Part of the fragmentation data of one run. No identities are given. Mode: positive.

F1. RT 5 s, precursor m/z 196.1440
| m/z | height |
| :-: | :-: |
| 69.9613 | 12 |
| 71.9390 | 12 |
| 73.0269 | 8 |
| 84.0760 | 4 |
| 112.0457 | 25 |
| 113.9463 | 100 |
| 131.9539 | 4 |
| 137.0695 | 3 |
| 141.9525 | 6 |
| 154.0526 | 5 |
| 154.0905 | 50 |
| 154.9714 | 92 |
| 179.0798 | 4 |
| 179.0903 | 4 |

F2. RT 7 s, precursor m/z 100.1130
| m/z | height |
| :-: | :-: |
| 53.0401 | 5 |
| 55.0554 | 100 |
| 83.0842 | 74 |
| 100.1101 | 66 |

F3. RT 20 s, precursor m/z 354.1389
| m/z | height |
| :-: | :-: |
| 59.0487 | 6 |
| 131.0278 | 100 |
| 171.0573 | 3 |
| 189.0667 | 10 |
| 247.1064 | 34 |
| 265.1141 | 3 |
| 271.0424 | 2 |
| 301.0909 | 3 |
| 317.0443 | 15 |
| 319.1049 | 13 |
| 337.1013 | 14 |
| 337.1663 | 4 |

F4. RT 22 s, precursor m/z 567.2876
| m/z | height |
| :-: | :-: |
| 136.9374 | 49 |
| 218.9463 | 50 |
| 220.9425 | 63 |
| 262.9294 | 58 |
| 284.9756 | 76 |
| 302.9506 | 63 |
| 387.0820 | 47 |
| 402.9311 | 68 |
| 403.0533 | 96 |
| 466.9436 | 100 |
| 485.0565 | 90 |
| 485.0779 | 59 |
| 485.1355 | 56 |
| 507.0913 | 51 |

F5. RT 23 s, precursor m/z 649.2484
| m/z | height |
| :-: | :-: |
| 299.1404 | 13 |
| 301.1231 | 4 |
| 307.0134 | 3 |
| 429.1615 | 3 |
| 469.0966 | 5 |
| 469.1650 | 5 |
| 485.0591 | 2 |
| 513.2072 | 4 |
| 551.1412 | 2 |
| 551.2193 | 2 |
| 567.0679 | 2 |
| 570.9346 | 2 |
| 631.2402 | 4 |
| 649.2540 | 100 |

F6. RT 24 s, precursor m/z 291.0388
| m/z | height |
| :-: | :-: |
| 96.9245 | 1 |
| 185.1006 | 1 |
| 192.9675 | 1 |
| 208.9962 | 1 |
| 231.1080 | 1 |
| 291.0394 | 100 |

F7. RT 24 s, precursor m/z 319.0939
| m/z | height |
| :-: | :-: |
| 94.9314 | 1 |
| 136.9403 | 15 |
| 138.9382 | 29 |
| 218.9441 | 7 |
| 220.9025 | 1 |
| 220.9413 | 14 |
| 234.9162 | 1 |
| 236.9157 | 8 |
| 258.9769 | 1 |
| 274.9078 | 2 |
| 319.0952 | 100 |

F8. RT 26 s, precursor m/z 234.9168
| m/z | height |
| :-: | :-: |
| 136.9418 | 100 |
| 234.9206 | 29 |

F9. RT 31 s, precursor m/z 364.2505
| m/z | height |
| :-: | :-: |
| 83.0876 | 24 |
| 100.1112 | 100 |
| 168.1008 | 32 |
| 179.0485 | 43 |
| 183.1181 | 19 |
| 211.0948 | 57 |
| 239.0813 | 17 |
| 263.1410 | 29 |
| 265.1895 | 23 |
| 305.1726 | 19 |
| 346.2726 | 20 |
| 347.0262 | 53 |
| 347.1201 | 27 |
| 347.2118 | 40 |

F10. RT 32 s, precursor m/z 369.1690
| m/z | height |
| :-: | :-: |
| 93.0594 | 6 |
| 102.0920 | 9 |
| 105.0708 | 42 |
| 119.0528 | 7 |
| 141.0653 | 8 |
| 152.0744 | 3 |
| 157.1054 | 8 |
| 159.1072 | 3 |
| 183.0938 | 12 |
| 235.0751 | 13 |
| 287.1209 | 11 |
| 351.2496 | 24 |
| 352.1833 | 12 |
| 369.1658 | 100 |

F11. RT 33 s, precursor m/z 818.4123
| m/z | height |
| :-: | :-: |
| 119.0860 | 11 |
| 135.0809 | 3 |
| 281.1391 | 5 |
| 387.1809 | 26 |
| 404.2064 | 15 |
| 415.2115 | 100 |
| 432.2380 | 46 |
| 818.4081 | 22 |

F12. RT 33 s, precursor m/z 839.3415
| m/z | height |
| :-: | :-: |
| 425.1360 | 29 |
| 453.1670 | 100 |
| 839.3401 | 13 |

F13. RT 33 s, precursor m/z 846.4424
| m/z | height |
| :-: | :-: |
| 119.0859 | 15 |
| 135.0808 | 6 |
| 281.1390 | 14 |
| 295.1186 | 5 |
| 397.2011 | 5 |
| 415.2104 | 100 |
| 432.2370 | 52 |
| 846.4382 | 18 |

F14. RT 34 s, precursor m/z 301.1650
| m/z | height |
| :-: | :-: |
| 98.9816 | 10 |
| 113.0632 | 30 |
| 180.9800 | 100 |
| 189.0028 | 10 |
| 196.9984 | 21 |
| 225.0842 | 19 |
| 241.0386 | 16 |
| 241.1030 | 16 |
| 242.1012 | 16 |
| 245.0010 | 32 |
| 255.1127 | 63 |
| 266.2235 | 12 |
| 283.1646 | 13 |
| 284.1130 | 26 |

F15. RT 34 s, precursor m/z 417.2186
| m/z | height |
| :-: | :-: |
| 91.0554 | 2 |
| 117.0698 | 2 |
| 119.0863 | 64 |
| 120.0896 | 42 |
| 121.0925 | 11 |
| 135.0800 | 4 |
| 136.0846 | 2 |
| 137.0884 | 1 |
| 297.1232 | 1 |
| 399.2148 | 2 |
| 417.2190 | 100 |

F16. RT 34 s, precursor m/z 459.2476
| m/z | height |
| :-: | :-: |
| 119.0865 | 13 |
| 338.9705 | 21 |
| 355.0043 | 3 |
| 415.2098 | 7 |
| 442.2111 | 17 |
| 459.2466 | 100 |

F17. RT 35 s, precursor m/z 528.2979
| m/z | height |
| :-: | :-: |
| 114.0912 | 8 |
| 119.0862 | 22 |
| 133.0873 | 4 |
| 135.0819 | 7 |
| 281.1349 | 4 |
| 327.1973 | 14 |
| 394.0811 | 4 |
| 415.2081 | 54 |
| 468.1124 | 5 |
| 468.1377 | 13 |
| 475.3410 | 5 |
| 493.3673 | 10 |
| 511.3891 | 4 |
| 528.2941 | 100 |

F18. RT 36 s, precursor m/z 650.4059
| m/z | height |
| :-: | :-: |
| 119.0870 | 4 |
| 135.0818 | 1 |
| 219.1735 | 54 |
| 235.1808 | 17 |
| 236.1383 | 3 |
| 236.1827 | 9 |
| 415.2095 | 16 |
| 432.2365 | 3 |
| 437.1929 | 4 |
| 453.1617 | 1 |
| 454.1664 | 2 |
| 650.3993 | 100 |

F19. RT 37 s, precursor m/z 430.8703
| m/z | height |
| :-: | :-: |
| 118.0784 | 2 |
| 119.0848 | 4 |
| 119.0895 | 9 |
| 133.0663 | 90 |
| 279.1219 | 33 |
| 281.1352 | 3 |
| 297.1360 | 100 |
| 395.2990 | 11 |
| 413.1826 | 4 |
| 413.1947 | 11 |
| 414.1923 | 8 |
| 415.2067 | 32 |
| 415.2177 | 11 |

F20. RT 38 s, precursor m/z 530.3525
| m/z | height |
| :-: | :-: |
| 88.1140 | 5 |
| 100.1140 | 6 |
| 116.1070 | 39 |
| 116.1432 | 100 |
| 119.0875 | 10 |
| 120.0903 | 6 |
| 133.0849 | 6 |
| 341.1124 | 12 |
| 415.2089 | 14 |
| 415.2600 | 6 |
| 417.2246 | 10 |
| 470.1343 | 7 |
| 512.1854 | 5 |
| 513.3644 | 24 |

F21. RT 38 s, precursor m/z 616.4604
| m/z | height |
| :-: | :-: |
| 117.0897 | 2 |
| 133.0857 | 5 |
| 177.1098 | 3 |
| 201.1240 | 2 |
| 202.1244 | 12 |
| 202.1635 | 4 |
| 283.1717 | 3 |
| 327.2029 | 4 |
| 415.2435 | 12 |
| 449.3338 | 3 |
| 581.4349 | 4 |
| 599.4201 | 8 |
| 599.4564 | 6 |
| 616.4642 | 100 |

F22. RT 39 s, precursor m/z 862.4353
| m/z | height |
| :-: | :-: |
| 119.0869 | 12 |
| 133.0674 | 3 |
| 135.0811 | 4 |
| 279.1218 | 5 |
| 281.1403 | 4 |
| 295.1203 | 3 |
| 297.1336 | 25 |
| 397.1975 | 4 |
| 415.2118 | 100 |
| 431.2068 | 31 |
| 432.2393 | 53 |
| 448.2311 | 24 |
| 448.2599 | 6 |
| 862.4245 | 49 |

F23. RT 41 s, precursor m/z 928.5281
| m/z | height |
| :-: | :-: |
| 415.2108 | 5 |
| 513.1797 | 18 |
| 514.1814 | 21 |
| 514.3169 | 100 |
| 868.3671 | 9 |
| 928.5173 | 2 |

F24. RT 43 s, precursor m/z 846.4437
| m/z | height |
| :-: | :-: |
| 119.0862 | 12 |
| 135.0812 | 4 |
| 281.1393 | 11 |
| 295.1181 | 3 |
| 397.2011 | 3 |
| 415.2108 | 100 |
| 432.2377 | 36 |
| 846.4410 | 13 |

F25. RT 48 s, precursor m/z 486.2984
| m/z | height |
| :-: | :-: |
| 83.0882 | 2 |
| 88.0759 | 1 |
| 88.1137 | 2 |
| 100.1132 | 21 |
| 118.1222 | 1 |
| 175.0158 | 2 |
| 231.0764 | 1 |
| 275.0699 | 1 |
| 331.1299 | 7 |
| 387.1899 | 11 |
| 451.3439 | 1 |
| 469.3401 | 1 |
| 484.7406 | 1 |
| 486.2977 | 100 |

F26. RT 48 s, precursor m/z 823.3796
| m/z | height |
| :-: | :-: |
| 409.1733 | 27 |
| 437.1930 | 100 |
| 453.1680 | 3 |
| 455.1691 | 3 |
| 823.3777 | 45 |

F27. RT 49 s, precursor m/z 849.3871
| m/z | height |
| :-: | :-: |
| 119.0864 | 8 |
| 120.0890 | 4 |
| 415.2123 | 22 |
| 416.2145 | 48 |
| 417.2182 | 42 |
| 418.2215 | 21 |
| 432.2383 | 5 |
| 433.2418 | 10 |
| 434.2448 | 10 |
| 435.1681 | 100 |
| 435.2427 | 8 |
| 437.1923 | 61 |
| 453.1677 | 6 |
| 849.3767 | 63 |

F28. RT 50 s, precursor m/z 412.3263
| m/z | height |
| :-: | :-: |
| 55.0593 | 9 |
| 57.0749 | 7 |
| 83.0875 | 8 |
| 88.1147 | 5 |
| 89.0609 | 5 |
| 100.1137 | 100 |
| 107.0847 | 8 |
| 127.0780 | 10 |
| 133.0863 | 14 |
| 283.1781 | 22 |
| 323.2663 | 8 |
| 395.2704 | 6 |
| 395.2899 | 12 |
| 395.3062 | 37 |

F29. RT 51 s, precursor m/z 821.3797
| m/z | height |
| :-: | :-: |
| 407.1839 | 75 |
| 437.1938 | 100 |
| 453.1680 | 16 |
| 821.3830 | 40 |

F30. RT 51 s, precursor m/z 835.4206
| m/z | height |
| :-: | :-: |
| 287.1475 | 3 |
| 420.1934 | 2 |
| 421.2183 | 100 |
| 437.1927 | 37 |
| 835.4149 | 57 |

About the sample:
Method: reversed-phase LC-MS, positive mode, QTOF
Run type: pooled QC
Dataset: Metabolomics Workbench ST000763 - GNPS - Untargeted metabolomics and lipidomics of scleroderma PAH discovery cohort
